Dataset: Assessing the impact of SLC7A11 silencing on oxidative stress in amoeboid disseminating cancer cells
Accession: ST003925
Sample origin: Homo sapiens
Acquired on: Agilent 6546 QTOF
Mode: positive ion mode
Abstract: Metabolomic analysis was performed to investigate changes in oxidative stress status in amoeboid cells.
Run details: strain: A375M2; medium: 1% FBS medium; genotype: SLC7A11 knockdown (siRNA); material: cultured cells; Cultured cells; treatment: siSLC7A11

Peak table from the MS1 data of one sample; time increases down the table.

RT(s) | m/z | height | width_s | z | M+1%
251 | 123.067 | 7.6e3 | 5 | - | -
251 | 111.007 | 7.5e3 | 4 | - | -
251 | 229.153 | 7.4e3 | 5 | - | -
251 | 230.989 | 7.1e3 | 4 | - | -
251 | 112.021 | 7.0e3 | 5 | - | -
251 | 248.030 | 7.0e3 | 4 | - | -
251 | 248.148 | 6.9e3 | 5 | - | -
251 | 109.991 | 6.8e3 | 14 | - | -
251 | 202.179 | 6.6e3 | 5 | - | -
251 | 272.019 | 5.9e3 | 4 | - | -
251 | 424.101 | 5.8e3 | 5 | - | -
251 | 390.053 | 5.3e3 | 4 | - | -
251 | 124.990 | 4.9e3 | 4 | - | -
251 | 116.033 | 4.6e3 | 5 | - | -
252 | 241.117 | 1.9e4 | 5 | - | -
252 | 183.112 | 1.9e4 | 5 | - | -
252 | 405.026 | 1.5e4 | 5 | - | -
252 | 464.063 | 1.2e4 | 5 | - | -
252 | 283.139 | 6.6e3 | 6 | - | -
252 | 116.088 | 6.5e3 | 8 | - | -
252 | 427.007 | 6.3e3 | 6 | - | -
252 | 281.088 | 6.1e3 | 5 | - | -
252 | 503.023 | 6.0e3 | 4 | - | -
252 | 160.981 | 5.5e3 | 9 | - | -
252 | 303.070 | 5.2e3 | 6 | - | -
252 | 125.070 | 4.7e3 | 10 | - | -
253 | 418.057 | 2.4e4 | 4 | - | -
253 | 523.110 | 2.3e4 | 5 | 1 | 27
253 | 539.076 | 2.2e4 | 5 | 1 | 25
253 | 567.076 | 1.9e4 | 5 | - | -
253 | 343.959 | 1.8e4 | 6 | - | -
253 | 470.993 | 1.7e4 | 7 | - | -
253 | 449.009 | 1.5e4 | 7 | 1 | 17
253 | 545.093 | 1.5e4 | 4 | - | -
253 | 402.080 | 1.4e4 | 4 | - | -
253 | 311.006 | 1.4e4 | 6 | - | -
253 | 492.976 | 1.2e4 | 7 | - | -
253 | 561.059 | 1.2e4 | 5 | - | -
253 | 167.996 | 1.2e4 | 5 | - | -
253 | 715.038 | 1.2e4 | 5 | 1 | 34
253 | 773.172 | 1.1e4 | 5 | - | -
253 | 235.073 | 1.1e4 | 5 | - | -
253 | 640.941 | 9.1e3 | 7 | - | -
253 | 121.990 | 8.3e3 | 4 | - | -
253 | 721.053 | 8.0e3 | 4 | - | -
253 | 140.001 | 7.8e3 | 5 | - | -
253 | 198.962 | 7.2e3 | 18 | - | -
253 | 178.016 | 7.1e3 | 6 | - | -
253 | 699.073 | 6.9e3 | 5 | - | -
253 | 795.154 | 6.6e3 | 4 | - | -
253 | 737.017 | 6.6e3 | 5 | - | -
253 | 743.036 | 5.8e3 | 5 | - | -
253 | 752.986 | 5.5e3 | 5 | - | -
253 | 327.981 | 4.8e3 | 4 | - | -
253 | 225.017 | 4.8e3 | 5 | - | -
253 | 433.023 | 4.8e3 | 5 | - | -
254 | 213.068 | 1.7e4 | 6 | - | -
254 | 259.074 | 1.6e4 | 7 | - | -
254 | 257.056 | 1.3e4 | 6 | - | -
254 | 370.103 | 1.2e4 | 7 | - | -
254 | 209.058 | 1.2e4 | 5 | - | -
254 | 127.086 | 1.1e4 | 8 | - | -
254 | 181.096 | 1.0e4 | 8 | - | -
254 | 501.130 | 1.0e4 | 5 | - | -
254 | 502.926 | 9.8e3 | 5 | - | -
254 | 508.941 | 8.7e3 | 7 | - | -
254 | 450.991 | 8.0e3 | 8 | - | -
254 | 451.147 | 7.6e3 | 5 | - | -
254 | 662.922 | 7.0e3 | 7 | - | -
254 | 514.959 | 6.1e3 | 8 | - | -
254 | 365.941 | 5.8e3 | 3 | - | -
254 | 427.031 | 5.2e3 | 6 | - | -
254 | 304.987 | 5.2e3 | 6 | - | -
254 | 684.904 | 4.7e3 | 9 | - | -
254 | 668.937 | 4.7e3 | 8 | - | -
254 | 508.951 | 4.6e3 | 7 | - | -
254 | 480.951 | 4.6e3 | 7 | - | -
255 | 215.102 | 1.7e4 | 6 | - | -
255 | 153.101 | 1.3e4 | 8 | - | -
255 | 489.094 | 1.1e4 | 4 | - | -
255 | 100.039 | 7.9e3 | 7 | - | -
255 | 274.040 | 6.9e3 | 7 | - | -
255 | 127.050 | 6.2e3 | 6 | - | -
256 | 245.050 | 2.4e4 | 7 | 1 | 11
256 | 143.081 | 2.2e4 | 8 | - | -
256 | 101.070 | 1.7e4 | 7 | - | -
256 | 143.117 | 1.6e4 | 9 | - | -
256 | 239.033 | 1.3e4 | 7 | - | -
256 | 436.977 | 9.8e3 | 7 | - | -
256 | 239.042 | 9.3e3 | 6 | - | -
256 | 173.091 | 5.8e3 | 7 | - | -
256 | 678.889 | 5.6e3 | 7 | - | -
256 | 399.018 | 5.1e3 | 5 | - | -
256 | 458.960 | 4.7e3 | 7 | - | -
256 | 401.008 | 4.5e3 | 6 | - | -
257 | 414.996 | 2.3e4 | 7 | 1 | 18
257 | 237.084 | 1.2e4 | 7 | - | -
257 | 452.943 | 5.9e3 | 6 | - | -
257 | 100.075 | 5.2e3 | 12 | - | -
259 | 453.316 | 1.3e4 | 15 | 1 | 37
260 | 366.039 | 2.3e4 | 10 | 1 | 22
260 | 322.075 | 1.1e4 | 12 | - | -
260 | 398.875 | 5.7e3 | 20 | - | -
261 | 535.985 | 1.9e4 | 13 | 1 | 18
261 | 360.023 | 1.6e4 | 12 | 1 | 15
261 | 563.983 | 7.6e3 | 12 | - | -
261 | 711.947 | 6.0e3 | 13 | - | -
261 | 520.010 | 4.8e3 | 11 | - | -
262 | 212.053 | 2.1e4 | 10 | 1 | 17
262 | 194.044 | 1.0e4 | 9 | - | -
262 | 557.966 | 9.8e3 | 11 | - | -
262 | 542.001 | 8.9e3 | 13 | 1 | 24
262 | 276.070 | 7.0e3 | 10 | - | -
262 | 388.020 | 6.7e3 | 11 | - | -
262 | 579.947 | 5.7e3 | 15 | - | -
262 | 585.964 | 5.6e3 | 9 | - | -
262 | 573.932 | 5.3e3 | 13 | - | -
262 | 755.912 | 5.3e3 | 10 | - | -
262 | 240.049 | 4.8e3 | 11 | - | -
262 | 382.004 | 4.6e3 | 14 | - | -
263 | 304.065 | 7.9e3 | 12 | - | -
263 | 733.926 | 5.7e3 | 14 | - | -
263 | 170.042 | 4.7e3 | 11 | - | -
264 | 403.981 | 5.0e3 | 9 | - | -
264 | 286.055 | 4.5e3 | 5 | - | -
265 | 258.059 | 5.4e3 | 14 | - | -
266 | 236.909 | 6.2e3 | 9 | - | -
266 | 420.855 | 5.3e3 | 39 | - | -
267 | 412.876 | 5.4e3 | 13 | - | -
269 | 670.733 | 4.6e3 | 26 | - | -
270 | 226.044 | 7.1e3 | 22 | - | -
270 | 264.898 | 6.5e3 | 59 | - | -
271 | 137.059 | 1.1e4 | 18 | - | -
271 | 604.789 | 6.3e3 | 17 | - | -
273 | 327.078 | 2.4e4 | 30 | - | -
273 | 105.044 | 1.2e4 | 23 | - | -
273 | 103.054 | 1.0e4 | 21 | - | -
273 | 395.991 | 1.0e4 | 21 | - | -
273 | 109.064 | 9.9e3 | 18 | - | -
274 | 107.049 | 1.6e4 | 20 | - | -
274 | 118.065 | 1.3e4 | 19 | - | -
275 | 417.971 | 7.1e3 | 20 | 1 | 18
276 | 165.062 | 5.7e3 | 23 | - | -
277 | 121.064 | 1.9e4 | 23 | 1 | 16
278 | 120.052 | 9.6e3 | 17 | - | -
278 | 204.062 | 9.5e3 | 18 | 1 | 17
279 | 129.138 | 8.1e3 | 49 | - | -
279 | 231.096 | 7.9e3 | 28 | - | -
279 | 185.100 | 4.8e3 | 26 | - | -
281 | 253.078 | 1.2e4 | 28 | - | -
281 | 418.877 | 8.3e3 | 154 | - | -
284 | 959.961 | 5.5e3 | 10 | - | -
288 | 224.885 | 6.0e3 | 24 | - | -
289 | 456.826 | 1.1e4 | 176 | - | -
289 | 959.960 | 5.6e3 | 15 | - | -
290 | 434.843 | 1.8e4 | 179 | - | -
290 | 626.770 | 8.2e3 | 148 | - | -
290 | 654.767 | 6.1e3 | 57 | - | -
293 | 396.885 | 7.4e3 | 26 | - | -
293 | 420.855 | 5.4e3 | 149 | - | -
295 | 604.790 | 1.1e4 | 163 | - | -
297 | 200.937 | 6.8e3 | 158 | - | -
298 | 484.274 | 1.1e4 | 5 | - | -
298 | 278.905 | 7.2e3 | 132 | - | -
298 | 348.070 | 6.6e3 | 5 | - | -
299 | 152.056 | 5.2e3 | 5 | - | -
301 | 196.916 | 1.3e4 | 61 | - | -
301 | 212.879 | 6.5e3 | 57 | - | -
301 | 552.855 | 4.9e3 | 140 | - | -
302 | 304.948 | 1.1e4 | 8 | - | -
302 | 632.787 | 9.5e3 | 174 | - | -
302 | 348.912 | 7.5e3 | 8 | - | -
302 | 394.851 | 6.5e3 | 180 | - | -
302 | 406.852 | 4.7e3 | 44 | - | -
303 | 326.929 | 1.1e4 | 7 | - | -
303 | 342.895 | 8.0e3 | 10 | - | -
303 | 113.008 | 4.9e3 | 5 | - | -
304 | 389.965 | 7.7e3 | 8 | - | -
304 | 376.903 | 5.2e3 | 12 | - | -
305 | 198.036 | 9.1e3 | 7 | - | -
305 | 394.839 | 4.5e3 | 7 | - | -
306 | 642.738 | 4.9e3 | 26 | - | -
307 | 396.897 | 7.1e3 | 51 | - | -
308 | 150.054 | 7.7e3 | 10 | - | -
308 | 199.941 | 5.3e3 | 22 | - | -
308 | 224.905 | 5.3e3 | 55 | - | -
309 | 648.752 | 6.2e3 | 60 | - | -
310 | 572.854 | 4.7e3 | 65 | - | -
311 | 197.923 | 5.0e3 | 14 | - | -
312 | 610.805 | 1.0e4 | 184 | - | -
312 | 450.809 | 1.0e4 | 173 | - | -
312 | 145.049 | 7.6e3 | 8 | - | -
314 | 144.101 | 5.7e3 | 10 | - | -
315 | 272.159 | 7.9e3 | 15 | - | -
315 | 450.819 | 4.6e3 | 7 | - | -
316 | 121.050 | 1.6e4 | 101 | - | -
317 | 396.885 | 8.3e3 | 66 | - | -
317 | 802.731 | 5.3e3 | 149 | - | -
317 | 209.127 | 5.2e3 | 17 | - | -
318 | 133.031 | 7.6e3 | 11 | - | -
318 | 444.799 | 5.4e3 | 96 | - | -
318 | 104.052 | 5.0e3 | 8 | - | -
319 | 230.889 | 9.3e3 | 147 | - | -
319 | 136.024 | 8.3e3 | 11 | - | -
319 | 150.057 | 5.1e3 | 10 | - | -
319 | 220.944 | 4.6e3 | 85 | - | -
320 | 376.892 | 1.3e4 | 178 | - | -
320 | 321.872 | 5.7e3 | 51 | - | -
320 | 510.825 | 5.2e3 | 86 | - | -
320 | 352.933 | 4.7e3 | 92 | - | -
320 | 786.765 | 4.7e3 | 75 | - | -
320 | 544.837 | 4.6e3 | 14 | - | -
321 | 110.975 | 2.3e4 | 11 | - | -
321 | 368.874 | 2.1e4 | 14 | - | -
321 | 154.964 | 1.8e4 | 12 | 1 | 11
321 | 406.852 | 5.0e3 | 91 | - | -
321 | 330.940 | 4.9e3 | 8 | - | -
322 | 218.939 | 1.7e4 | 172 | - | -
322 | 352.908 | 1.6e4 | 14 | - | -
322 | 398.873 | 8.2e3 | 158 | - | -
322 | 314.950 | 8.0e3 | 12 | 1 | 31
323 | 169.096 | 1.3e4 | 57 | 1 | 18
323 | 588.823 | 1.2e4 | 227 | - | -
323 | 252.143 | 9.7e3 | 108 | - | -
323 | 270.975 | 5.2e3 | 10 | - | -
323 | 314.878 | 4.5e3 | 50 | - | -
324 | 236.909 | 5.8e3 | 21 | - | -
324 | 550.866 | 5.6e3 | 39 | - | -
324 | 255.107 | 5.4e3 | 11 | - | -
325 | 158.968 | 8.7e3 | 72 | - | -
325 | 824.714 | 4.5e3 | 94 | - | -
326 | 764.782 | 5.1e3 | 127 | - | -
327 | 414.839 | 1.0e4 | 138 | - | -
327 | 209.101 | 5.8e3 | 24 | - | -
328 | 922.005 | 1.2e4 | 146 | 1 | 27
329 | 174.877 | 5.6e3 | 67 | - | -
329 | 414.848 | 5.5e3 | 22 | - | -
330 | 590.802 | 5.4e3 | 100 | - | -
330 | 268.103 | 4.5e3 | 22 | - | -
334 | 410.817 | 8.2e3 | 152 | - | -
334 | 654.760 | 4.6e3 | 8 | - | -
337 | 214.927 | 1.8e4 | 46 | - | -
337 | 200.899 | 4.5e3 | 73 | - | -
338 | 246.934 | 1.4e4 | 230 | - | -
339 | 304.886 | 6.4e3 | 91 | - | -
340 | 372.870 | 1.1e4 | 174 | - | -
340 | 302.891 | 8.5e3 | 160 | - | -
340 | 197.923 | 4.5e3 | 54 | - | -
341 | 218.889 | 1.1e4 | 162 | - | -
341 | 670.734 | 4.5e3 | 91 | - | -
343 | 236.909 | 6.1e3 | 21 | - | -
343 | 959.960 | 5.3e3 | 24 | - | -
344 | 271.212 | 1.4e4 | 19 | 1 | 23
344 | 418.870 | 4.9e3 | 7 | - | -
345 | 258.881 | 1.0e4 | 158 | - | -
346 | 464.978 | 1.0e4 | 14 | - | -
346 | 642.737 | 5.1e3 | 38 | - | -
346 | 226.896 | 4.6e3 | 15 | - | -
347 | 251.068 | 2.3e4 | 14 | 1 | 13
347 | 295.032 | 1.4e4 | 16 | 1 | 16
347 | 273.038 | 8.1e3 | 16 | 1 | 28
347 | 223.071 | 4.9e3 | 21 | - | -
348 | 273.050 | 2.4e4 | 14 | 1 | 10
349 | 152.037 | 8.1e3 | 13 | - | -
350 | 140.949 | 1.3e4 | 163 | - | -
350 | 233.890 | 8.3e3 | 44 | - | -
350 | 271.916 | 4.8e3 | 126 | - | -
352 | 196.916 | 1.3e4 | 45 | - | -
353 | 376.904 | 5.0e3 | 23 | - | -
355 | 566.843 | 1.6e4 | 212 | - | -
355 | 100.963 | 5.1e3 | 122 | - | -
356 | 112.111 | 5.4e3 | 16 | - | -
357 | 654.769 | 5.5e3 | 139 | - | -
357 | 676.752 | 4.5e3 | 34 | - | -
360 | 123.055 | 1.4e4 | 20 | - | -
360 | 224.885 | 5.6e3 | 34 | - | -
360 | 310.078 | 5.1e3 | 63 | - | -
362 | 363.091 | 4.5e3 | 11 | - | -
363 | 216.921 | 4.6e3 | 54 | - | -
364 | 664.112 | 6.1e3 | 19 | 1 | 34
365 | 256.100 | 1.2e4 | 44 | - | -
365 | 201.086 | 8.4e3 | 12 | - | -
365 | 215.015 | 6.5e3 | 10 | - | -
366 | 223.068 | 1.3e4 | 12 | - | -
366 | 113.070 | 9.4e3 | 12 | - | -
367 | 406.944 | 8.0e3 | 11 | - | -
368 | 396.897 | 7.1e3 | 11 | - | -
376 | 210.094 | 1.1e4 | 36 | 1 | 17
377 | 129.138 | 6.5e3 | 71 | - | -
377 | 236.909 | 5.0e3 | 9 | - | -
380 | 396.893 | 9.4e3 | 30 | - | -
380 | 273.126 | 9.4e3 | 45 | - | -
381 | 367.993 | 7.8e3 | 28 | - | -
381 | 264.898 | 5.8e3 | 89 | - | -
381 | 572.856 | 5.0e3 | 114 | - | -
382 | 328.269 | 5.0e3 | 68 | - | -
384 | 396.259 | 1.8e4 | 12 | - | -
384 | 780.752 | 5.2e3 | 93 | - | -
386 | 374.903 | 1.8e4 | 213 | - | -
387 | 376.903 | 5.3e3 | 60 | - | -
388 | 343.959 | 9.6e3 | 9 | - | -
389 | 396.884 | 6.6e3 | 4 | 1 | 25
390 | 129.101 | 7.3e3 | 13 | - | -
390 | 252.864 | 6.8e3 | 210 | - | -
391 | 567.929 | 6.1e3 | 41 | - | -
391 | 340.846 | 4.6e3 | 8 | - | -
392 | 529.982 | 5.5e3 | 57 | - | -
393 | 396.897 | 7.3e3 | 10 | - | -
393 | 198.962 | 6.2e3 | 118 | - | -
394 | 281.134 | 8.4e3 | 10 | - | -
394 | 176.979 | 7.4e3 | 141 | - | -
394 | 215.921 | 4.8e3 | 10 | - | -
394 | 216.897 | 4.7e3 | 58 | - | -
395 | 214.927 | 1.8e4 | 61 | - | -
395 | 200.928 | 6.5e3 | 107 | - | -
395 | 721.910 | 4.7e3 | 37 | - | -
396 | 545.947 | 9.3e3 | 67 | - | -
396 | 110.008 | 7.6e3 | 203 | - | -
398 | 508.001 | 8.9e3 | 48 | - | -
399 | 642.737 | 4.7e3 | 91 | - | -
400 | 320.851 | 4.6e3 | 89 | - | -
401 | 123.055 | 1.1e4 | 5 | - | -
401 | 465.206 | 1.1e4 | 5 | - | -
401 | 271.125 | 7.8e3 | 9 | - | -
401 | 396.892 | 6.8e3 | 6 | - | -
401 | 228.084 | 6.2e3 | 6 | - | -
401 | 119.035 | 5.6e3 | 11 | - | -
401 | 394.854 | 4.7e3 | 6 | - | -
401 | 780.758 | 4.5e3 | 18 | - | -
402 | 396.259 | 1.6e4 | 4 | - | -
402 | 112.050 | 1.3e4 | 5 | - | -
402 | 150.054 | 1.2e4 | 4 | - | -
402 | 127.072 | 7.6e3 | 23 | - | -
402 | 139.072 | 6.0e3 | 6 | - | -
403 | 266.110 | 8.4e3 | 6 | - | -
403 | 226.068 | 7.6e3 | 8 | - | -
403 | 271.212 | 5.5e3 | 7 | - | -
404 | 253.079 | 9.3e3 | 7 | - | -
404 | 102.127 | 7.3e3 | 6 | - | -
404 | 418.865 | 4.6e3 | 7 | - | -
404 | 590.801 | 4.5e3 | 12 | - | -
406 | 231.096 | 8.6e3 | 7 | - | -
406 | 229.154 | 6.6e3 | 10 | - | -
406 | 106.065 | 6.3e3 | 5 | - | -
406 | 236.909 | 5.9e3 | 14 | - | -
407 | 196.916 | 1.2e4 | 12 | - | -
407 | 156.076 | 1.1e4 | 13 | 1 | 11
407 | 138.066 | 1.0e4 | 5 | - | -
408 | 269.110 | 9.0e3 | 13 | - | -
408 | 158.153 | 6.8e3 | 6 | - | -
409 | 619.164 | 1.7e4 | 5 | 1 | 27
409 | 641.146 | 8.9e3 | 4 | - | -
409 | 162.065 | 8.0e3 | 11 | - | -
409 | 212.052 | 6.1e3 | 6 | - | -
409 | 424.101 | 5.9e3 | 7 | - | -
410 | 241.154 | 1.8e4 | 16 | 1 | 16
410 | 109.063 | 1.7e4 | 16 | - | -
410 | 102.091 | 7.0e3 | 8 | - | -
410 | 202.189 | 5.7e3 | 5 | - | -
411 | 110.071 | 2.0e4 | 14 | - | -
411 | 195.112 | 1.7e4 | 6 | - | -
411 | 303.105 | 8.7e3 | 13 | - | -
411 | 241.116 | 5.2e3 | 6 | - | -
412 | 169.096 | 1.9e4 | 7 | 1 | 19
412 | 235.128 | 1.6e4 | 15 | - | -
412 | 134.099 | 8.2e3 | 12 | - | -
412 | 396.886 | 6.8e3 | 10 | - | -
412 | 632.793 | 5.7e3 | 9 | - | -
412 | 214.154 | 4.9e3 | 4 | - | -
413 | 116.088 | 7.3e3 | 15 | - | -
414 | 176.065 | 8.5e3 | 19 | - | -
415 | 366.039 | 1.0e4 | 5 | - | -
415 | 360.023 | 9.7e3 | 5 | - | -
415 | 922.005 | 8.3e3 | 18 | 1 | 33
415 | 194.044 | 7.8e3 | 5 | - | -
415 | 304.065 | 7.5e3 | 5 | - | -
415 | 542.002 | 6.9e3 | 6 | - | -
415 | 276.071 | 5.5e3 | 5 | - | -
415 | 711.948 | 4.8e3 | 5 | - | -
415 | 258.116 | 4.7e3 | 9 | - | -
415 | 201.122 | 4.5e3 | 9 | - | -
416 | 535.985 | 1.7e4 | 5 | 1 | 22
416 | 453.170 | 7.3e3 | 6 | - | -
416 | 418.876 | 7.0e3 | 9 | - | -
416 | 370.103 | 5.7e3 | 15 | - | -
416 | 102.055 | 5.3e3 | 6 | - | -
416 | 308.065 | 4.8e3 | 9 | - | -
416 | 573.932 | 4.7e3 | 5 | - | -
416 | 733.930 | 4.7e3 | 7 | - | -
416 | 352.016 | 4.6e3 | 18 | - | -
416 | 520.011 | 4.6e3 | 7 | - | -
417 | 367.993 | 1.4e4 | 17 | - | -
417 | 305.096 | 1.0e4 | 5 | - | -
417 | 144.065 | 7.8e3 | 20 | - | -
417 | 330.034 | 7.3e3 | 14 | 1 | 27
417 | 148.060 | 6.3e3 | 6 | - | -
417 | 258.109 | 5.0e3 | 4 | - | -
417 | 389.975 | 4.9e3 | 22 | - | -
417 | 543.956 | 4.5e3 | 21 | - | -
418 | 121.064 | 2.0e4 | 4 | 1 | 14
